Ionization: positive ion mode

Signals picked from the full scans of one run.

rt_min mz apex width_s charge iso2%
14.49 949.563 1.8e1 9 - -
14.49 1506.772 1.6e1 5 - -
14.49 1077.396 1.6e1 5 - -
14.50 967.554 6.4e1 17 - -
14.50 503.225 4.7e1 11 1 -
14.50 521.235 3.4e1 9 - -
14.50 452.399 2.4e1 4 - -
14.50 989.516 2.4e1 5 - -
14.50 1020.477 2.4e1 7 - -
14.50 949.538 2.0e1 9 - -
14.50 513.227 1.9e1 8 - -
14.51 731.439 3.3e1 5 - -
14.54 772.530 4.6e1 8 1 -
14.54 542.195 4.3e1 8 - -
14.54 502.734 3.2e1 4 - -
14.54 948.538 2.8e1 7 - -
14.54 449.263 6.4e1 8 - -
14.54 723.473 6.2e1 6 - -
14.54 433.241 3.0e1 8 - -
14.54 291.118 2.0e1 2 - -
14.54 580.207 1.9e1 4 - -
14.54 540.696 1.9e1 3 - -
14.55 759.513 5.8e1 8 1 -
14.55 723.483 5.3e1 5 - -
14.55 732.451 2.9e1 7 - -
14.55 841.544 2.3e1 7 - -
14.55 1019.481 1.8e1 2 - -
14.55 338.352 1.7e1 7 - -
14.55 1025.462 1.6e1 4 - -
14.56 510.239 1.6e1 5 - -
14.57 639.138 3.8e1 3 - -
14.57 304.976 1.8e1 3 - -
14.57 514.322 1.7e1 6 - -
14.58 399.202 2.4e1 5 - -
14.58 245.883 2.1e1 6 - -
14.58 640.839 2.0e1 4 - -
14.59 449.271 6.1e1 21 - -
14.60 1019.457 1.8e1 4 - -
14.60 485.291 4.1e1 6 - -
14.60 685.137 3.8e1 6 - -
